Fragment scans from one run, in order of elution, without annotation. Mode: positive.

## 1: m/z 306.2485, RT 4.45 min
80.048:45 113.061:41 143.108:31 159.068:31 167.104:31 207.127:31 214.218:100 252.185:31 290.212:33 295.045:32

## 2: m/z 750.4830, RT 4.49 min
133.087:20 143.107:100 173.923:10 306.818:11 381.160:12 635.300:14 733.478:17 747.254:14 748.456:12 750.488:60

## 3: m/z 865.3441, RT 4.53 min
89.059:9 193.046:9 299.145:7 336.974:7 375.222:7 429.118:11 457.130:7 566.348:8 861.397:8 865.346:100

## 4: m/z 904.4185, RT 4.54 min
237.073:22 237.125:10 273.150:13 429.125:28 430.119:15 474.145:16 785.765:12 887.395:22 901.981:11 904.417:100

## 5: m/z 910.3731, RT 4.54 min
156.180:24 251.183:26 299.183:22 347.702:28 429.125:30 573.296:28 681.134:24 865.334:30 907.481:26 910.371:100

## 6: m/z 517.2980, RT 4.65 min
171.137:8 277.102:9 316.241:9 412.154:12 440.162:9 461.206:9 496.945:9 514.919:10 515.300:15 517.304:100

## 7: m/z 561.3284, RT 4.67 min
81.068:11 89.059:11 175.100:13 182.040:12 287.176:16 353.239:12 387.289:15 553.833:12 558.215:11 561.324:100

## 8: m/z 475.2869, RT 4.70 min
191.149:10 219.134:10 353.198:11 367.086:9 429.286:18 432.998:11 472.258:11 472.332:14 473.281:17 475.286:100

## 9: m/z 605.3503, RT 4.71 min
287.169:11 383.154:12 395.693:15 588.293:12 590.332:13 600.337:14 602.277:14 602.321:10 603.399:12 605.350:100

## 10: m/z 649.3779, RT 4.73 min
89.058:8 133.087:9 143.082:9 193.838:9 202.169:8 297.116:12 342.210:9 646.222:9 646.430:10 649.377:100

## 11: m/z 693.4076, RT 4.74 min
87.044:12 143.103:11 308.992:9 414.191:12 446.512:10 607.066:10 636.419:10 679.519:12 691.404:11 693.404:100

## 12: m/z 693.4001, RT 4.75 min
213.151:10 221.036:10 262.208:12 339.200:9 381.306:9 573.341:11 601.188:10 622.634:10 666.488:10 693.404:100

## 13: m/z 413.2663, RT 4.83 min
97.058:8 109.064:7 147.116:8 249.040:8 310.262:7 351.147:8 394.170:7 396.229:7 411.308:8 413.270:100

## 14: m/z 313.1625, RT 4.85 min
139.143:5 151.114:5 161.135:5 165.132:6 167.149:4 179.080:5 255.115:4 309.056:4 311.235:9 313.161:100

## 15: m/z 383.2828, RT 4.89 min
89.059:2 133.086:2 171.138:100 172.142:13 173.143:1 365.255:11 366.259:1

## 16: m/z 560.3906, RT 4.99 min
89.059:4 133.085:6 171.138:100 172.141:11 177.113:3 303.216:2 541.358:27 542.362:7 558.385:58 560.392:4

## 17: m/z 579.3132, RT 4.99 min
171.134:9 186.073:3 254.118:2 317.150:2 409.168:3 423.699:3 445.356:3 577.324:16 577.401:4 579.316:100

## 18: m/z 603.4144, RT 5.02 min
89.059:6 133.086:6 171.138:100 172.140:12 177.111:3 303.215:2 463.250:1 585.384:15 586.386:6 603.415:15

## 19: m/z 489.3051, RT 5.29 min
124.081:12 201.165:12 213.162:16 421.127:15 423.176:14 444.152:24 445.146:13 487.286:26 487.318:23 489.302:100

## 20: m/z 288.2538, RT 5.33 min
139.008:7 142.043:7 151.096:8 184.203:18 226.219:100 227.219:8 242.245:10 246.248:12 282.330:7 288.257:55

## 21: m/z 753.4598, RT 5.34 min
295.251:10 357.142:9 369.141:9 539.279:11 602.791:10 695.410:9 749.478:22 751.444:9 751.483:20 753.462:100

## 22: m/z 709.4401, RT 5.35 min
137.064:11 186.118:14 323.265:12 397.148:13 399.183:17 705.439:21 706.323:13 706.442:25 707.446:32 709.449:100

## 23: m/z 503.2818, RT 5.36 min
93.072:9 269.229:10 272.873:9 307.188:12 399.233:16 425.090:10 445.302:9 457.275:20 501.302:18 503.283:100

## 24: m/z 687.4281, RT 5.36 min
89.057:26 185.154:28 323.263:31 324.263:16 357.149:74 558.950:14 684.483:20 685.413:26 685.495:25 687.429:100

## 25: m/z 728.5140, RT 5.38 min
269.211:12 323.258:24 413.238:9 415.285:100 416.284:29 417.290:9 433.297:10 665.311:10 726.333:10 728.513:23

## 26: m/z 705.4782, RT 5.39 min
161.134:6 215.180:8 247.172:7 339.270:6 355.265:18 357.280:100 358.280:24 373.276:7 423.182:5 703.414:13

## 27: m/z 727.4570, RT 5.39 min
323.261:12 335.217:18 413.263:25 414.271:11 415.282:100 416.284:29 433.293:26 434.296:12 724.405:8 725.331:16

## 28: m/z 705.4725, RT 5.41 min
229.159:11 337.252:38 338.255:16 355.263:100 356.267:29 357.279:86 358.285:20 373.274:97 374.274:20 413.265:10

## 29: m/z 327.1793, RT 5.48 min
85.077:4 91.050:4 149.135:2 159.016:2 175.083:2 199.039:2 201.131:2 255.150:2 311.200:2 327.177:100

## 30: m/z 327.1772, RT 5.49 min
149.130:13 171.021:7 189.163:9 199.039:7 205.113:7 213.057:6 295.234:6 304.117:6 325.280:6 327.181:100

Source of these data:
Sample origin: Homo sapiens
Mass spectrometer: maXis impact HD
Material: stool (fecal swab)
Method: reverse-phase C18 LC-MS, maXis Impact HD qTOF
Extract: 90% ethanol-water
Dataset: American Gut Phase 1 - Metabolomics
